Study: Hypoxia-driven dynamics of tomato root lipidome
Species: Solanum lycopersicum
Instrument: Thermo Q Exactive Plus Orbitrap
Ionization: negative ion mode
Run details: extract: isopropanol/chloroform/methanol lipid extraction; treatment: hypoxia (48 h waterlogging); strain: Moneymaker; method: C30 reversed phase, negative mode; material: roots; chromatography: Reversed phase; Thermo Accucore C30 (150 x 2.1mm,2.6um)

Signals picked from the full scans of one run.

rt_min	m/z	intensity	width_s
1.20	162.838	1.9e5	6
1.20	297.733	1.8e5	6
1.20	296.032	1.8e5	10
1.20	137.891	1.6e5	8
1.20	265.004	1.3e5	10
1.20	249.149	8.6e4	13
1.20	150.888	7.4e4	10
1.23	163.839	5.5e5	6
1.23	165.836	4.7e5	6
1.23	135.894	4.2e5	11
1.23	355.213	3.9e5	22
1.23	255.160	3.7e5	22
1.23	205.839	3.5e5	6
1.23	153.867	3.4e5	10
1.23	207.836	3.3e5	6
1.23	323.811	3.1e5	6
1.23	255.822	2.8e5	6
1.23	160.841	1.9e5	6
1.23	132.899	1.7e5	11
1.23	169.833	1.2e5	6
1.23	167.834	1.1e5	6
1.23	291.137	9.9e4	6
1.23	259.816	9.8e4	6
1.23	397.148	9.6e4	13
1.23	171.860	9.2e4	10
1.25	334.166	5.6e5	10
1.25	142.928	4.2e5	18
1.25	293.870	3.2e5	10
1.25	179.891	2.8e5	10
1.25	170.832	2.6e5	10
1.25	237.149	2.2e5	22
1.25	688.371	2.2e5	6
1.25	168.835	1.8e5	10
1.25	530.089	1.7e5	6
1.25	369.153	1.7e5	18
1.25	509.164	1.7e5	10
1.25	441.177	1.7e5	14
1.25	789.382	1.6e5	5
1.25	277.875	1.4e5	10
1.25	312.769	1.3e5	6
1.25	555.153	1.3e5	5
1.25	181.888	1.1e5	11
1.25	172.829	1.0e5	13
1.25	443.823	1.0e5	6
1.25	552.175	8.8e4	5
1.25	395.171	8.1e4	14
1.28	279.164	1.3e5	6
1.28	163.896	1.3e5	10
1.28	539.110	9.2e4	22
1.28	158.967	6.8e4	19
1.33	101.940	2.4e5	11
1.33	278.025	8.9e4	13
1.33	258.057	8.3e4	14
1.33	423.200	7.8e4	22
1.33	351.048	7.2e4	14
1.33	277.145	7.2e4	22
1.36	454.130	2.6e5	18
1.36	410.140	7.3e4	18
1.36	425.216	6.9e4	21
1.36	401.881	6.9e4	24
1.39	359.208	2.2e5	21
1.39	409.132	1.1e5	21
1.39	421.227	1.0e5	13
1.39	287.903	6.9e4	14
1.41	365.073	4.3e5	11
1.41	350.046	3.3e5	16
1.41	305.049	1.8e5	16
1.41	265.136	1.8e5	8
1.41	575.362	1.4e5	8
1.41	410.071	1.3e5	8
1.41	134.921	1.3e5	44
1.41	524.048	1.1e5	11
1.41	315.254	9.3e4	33
1.44	302.046	4.3e5	18
1.47	114.933	3.3e5	21
1.47	353.200	1.0e5	11
1.49	100.924	4.5e5	21
1.49	257.049	3.1e5	19
1.49	417.876	2.3e5	25
1.52	540.118	1.9e5	11
1.52	151.988	7.3e4	83
1.52	193.931	7.2e4	18
1.52	457.183	6.7e4	14
1.55	235.926	1.4e5	189
1.57	351.090	9.6e4	21
1.60	117.918	5.3e5	26
1.60	295.228	3.7e5	24
1.60	688.374	3.3e5	8
1.60	317.133	2.0e5	18
1.60	587.366	1.9e5	6
1.60	442.108	1.0e5	9
1.60	293.339	8.3e4	10
1.60	418.876	8.2e4	25
1.60	438.102	7.6e4	8
1.60	274.896	6.8e4	18
1.63	101.932	5.9e5	129
1.63	325.184	5.7e5	19
1.63	131.914	5.1e5	40
1.63	393.105	2.9e5	8
1.63	316.062	1.7e5	17
1.63	562.315	1.7e5	27
1.63	216.853	1.6e5	63
1.63	115.915	1.4e5	25
1.63	101.923	1.3e5	40
1.63	215.845	9.7e4	83
1.63	144.980	9.3e4	18
1.63	441.110	9.3e4	8
1.63	112.980	9.1e4	18
1.63	128.927	8.3e4	27
1.63	158.911	7.1e4	32
1.65	279.164	8.9e4	18
1.67	233.154	5.6e5	22
1.67	101.940	3.7e5	35
1.67	117.924	1.9e5	29
1.67	115.923	1.3e5	21
1.67	158.980	7.3e4	27
1.67	293.193	7.2e4	8
1.69	291.200	2.5e5	37
1.69	474.263	2.2e5	23
1.69	309.174	1.7e5	13
1.69	115.959	1.4e5	19
1.69	158.968	1.1e5	29
1.69	159.039	9.0e4	10
1.69	116.968	6.9e4	41
1.71	271.064	1.4e5	17
1.75	148.938	7.5e4	51
1.76	160.917	2.6e5	26
1.76	144.928	1.2e5	64
1.76	380.093	1.1e5	20
1.76	158.981	1.1e5	35
1.76	112.988	8.7e4	84
1.76	158.909	8.1e4	29
1.78	100.924	4.9e5	10
1.78	114.933	4.9e5	172
1.78	130.928	3.4e5	87
1.78	134.921	2.0e5	71
1.78	291.160	1.8e5	23
1.78	102.931	1.4e5	52
1.78	158.990	8.2e4	46
1.78	132.915	6.9e4	8
1.79	146.927	2.2e5	136
1.79	115.880	1.2e5	7
1.79	144.867	1.0e5	33
1.79	158.969	8.3e4	25
1.79	299.150	6.7e4	22
1.80	146.921	4.3e5	132
1.80	221.154	2.6e5	22
1.80	146.938	7.8e4	33
1.80	144.980	7.4e4	9
1.85	145.926	2.3e5	135
1.85	413.191	2.0e5	27
1.85	190.927	1.7e5	161
1.88	144.865	1.2e5	43
1.88	128.927	6.8e4	65
1.89	115.915	1.4e5	13
1.89	144.916	1.2e5	20
1.89	182.988	1.0e5	100
1.89	191.919	8.8e4	119
1.93	100.924	4.2e5	6
1.93	115.915	1.1e5	16
1.94	666.060	1.1e5	11
1.96	401.881	8.9e4	14
1.98	249.149	2.3e5	23
1.98	260.899	1.2e5	23
2.00	200.851	2.2e5	98
2.00	418.876	1.5e5	45
2.00	438.135	1.1e5	23
2.00	287.904	1.0e5	70
2.00	293.197	9.7e4	9
2.00	293.193	8.7e4	9
2.00	278.148	8.6e4	21
2.00	299.776	8.0e4	13
2.02	422.068	8.0e4	22
2.02	277.875	7.9e4	12
2.02	293.019	7.6e4	9
2.04	587.365	8.8e4	10
2.04	305.896	7.4e4	46
2.06	304.898	2.7e5	100
2.06	526.315	1.2e5	27
2.06	305.216	1.1e5	41
2.06	323.150	8.2e4	23
2.07	277.145	4.4e5	22
2.07	259.901	4.0e5	48
2.07	417.876	3.9e5	49
2.07	293.212	3.5e5	23
2.07	119.923	8.3e4	55
2.07	228.853	6.8e4	36
2.09	201.858	1.5e5	314
2.09	101.923	1.3e5	105
2.09	115.915	1.1e5	19
2.10	118.923	6.0e5	130
2.10	117.935	5.2e5	5
2.10	131.914	4.2e5	40
2.10	113.988	2.6e5	18
2.10	301.904	1.3e5	100
2.10	146.930	1.2e5	97
2.10	144.917	9.8e4	15
2.15	115.880	9.4e4	17
2.15	144.867	8.6e4	17
2.16	250.145	1.8e5	22
